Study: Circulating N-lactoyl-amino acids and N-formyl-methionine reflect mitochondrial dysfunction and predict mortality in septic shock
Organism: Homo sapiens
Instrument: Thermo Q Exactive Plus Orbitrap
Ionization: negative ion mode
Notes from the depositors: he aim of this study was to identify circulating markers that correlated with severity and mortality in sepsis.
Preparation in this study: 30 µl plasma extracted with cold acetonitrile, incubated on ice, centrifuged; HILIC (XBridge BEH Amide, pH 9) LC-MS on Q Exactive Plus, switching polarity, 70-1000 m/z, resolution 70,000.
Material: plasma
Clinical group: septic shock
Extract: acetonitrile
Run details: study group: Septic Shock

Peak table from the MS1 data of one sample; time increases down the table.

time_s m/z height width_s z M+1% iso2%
177 362.078 2.2e5 11 - - -
177 92.025 1.1e5 23 - - -
177 71.131 6.4e4 7 - - -
178 214.022 1.3e6 19 1 6 -
178 269.089 1.2e6 11 1 10 -
178 239.042 1.2e6 9 1 8 -
178 420.060 6.6e5 12 1 18 -
178 242.052 6.0e5 9 - - -
178 341.015 5.8e5 13 - - -
178 323.030 5.2e5 19 - - -
178 98.025 5.1e5 9 - - -
178 499.057 4.2e5 11 - - -
178 637.263 2.6e5 12 - - -
178 313.079 2.5e5 13 - - -
178 262.039 2.4e5 8 - - -
178 166.087 2.3e5 11 - - -
178 600.340 2.2e5 12 1 50 -
178 298.063 2.1e5 15 - - -
178 554.247 2.0e5 8 - - -
178 75.767 1.8e5 12 - - -
178 421.184 1.6e5 12 - - -
178 441.089 1.5e5 12 - - -
178 684.183 9.1e4 12 - - -
178 685.181 8.9e4 17 - - -
179 285.084 7.5e5 11 - - -
179 108.020 6.9e5 13 - - -
179 87.045 3.1e5 12 - - -
179 124.002 2.1e5 76 - - -
179 419.107 1.9e5 11 - - -
179 149.047 1.4e5 8 - - -
179 320.064 7.3e4 13 - - -
181 284.089 6.3e5 13 1 17 -
181 151.048 5.7e5 8 - - -
181 80.025 1.0e5 8 - - -
181 268.996 5.6e4 8 - - -
182 150.966 7.5e5 6 - - -
182 151.090 7.1e5 5 - - -
182 333.084 6.8e5 11 1 15 -
182 236.043 5.8e5 13 1 10 -
182 299.100 3.1e5 11 - - -
182 368.067 2.9e5 7 - - -
182 150.999 2.6e5 12 - - -
182 151.002 2.1e5 11 - - -
182 341.110 1.9e5 13 - - -
182 641.113 1.9e5 12 - - -
182 338.075 1.6e5 24 - - -
182 160.044 1.1e5 8 - - -
182 436.068 1.1e5 14 - - -
183 329.056 7.7e5 17 - - -
183 341.050 6.6e5 17 - - -
183 233.029 4.7e5 14 - - -
183 216.033 3.9e5 11 - - -
183 289.025 3.7e5 10 - - -
183 319.042 2.2e5 17 - - -
183 311.063 2.1e5 18 - - -
183 151.051 1.8e5 8 - - -
183 151.077 1.2e5 12 - - -
183 515.065 1.0e5 12 - - -
183 594.076 8.3e4 10 - - -
183 141.056 7.8e4 10 - - -
183 302.021 7.6e4 7 - - -
184 407.168 3.4e5 7 - - -
184 639.265 1.5e5 15 1 42 -
184 171.066 1.4e5 9 - - -
184 255.037 1.2e5 15 - - -
184 355.066 1.0e5 8 - - -
184 161.082 9.4e4 8 - - -
184 106.041 8.0e4 30 - - -
184 343.054 7.9e4 8 - - -
184 349.079 6.5e4 11 - - -
185 141.092 5.9e5 6 1 6 -
185 103.004 5.8e5 43 - - -
185 159.102 2.9e5 17 - - -
185 352.066 2.2e5 8 - - -
185 236.004 1.5e5 17 - - -
185 347.024 1.2e5 6 - - -
185 383.000 9.4e4 15 - - -
185 237.098 6.0e4 9 - - -
187 173.008 6.4e5 7 - - -
187 221.067 3.6e5 8 - - -
187 135.012 2.0e5 27 - - -
187 207.099 1.9e5 8 - - -
187 102.064 1.0e5 25 - - -
187 344.208 9.8e4 7 - - -
187 127.001 7.7e4 8 - - -
187 297.119 6.7e4 11 - - -
188 210.982 5.5e5 5 - - -
188 114.936 1.5e5 14 - - -
188 129.092 8.1e4 26 - - -
188 142.066 7.4e4 7 - - -
189 135.066 1.0e6 5 1 6 -
189 91.030 3.1e5 18 - - -
189 224.994 3.0e5 7 - - -
189 124.002 2.0e5 8 - - -
189 304.003 1.1e5 14 - - -
189 226.991 1.0e5 8 - - -
189 240.197 5.5e4 5 - - -
190 195.087 8.3e5 8 1 9 -
190 395.096 2.1e5 6 - - -
190 186.056 1.6e5 9 - - -
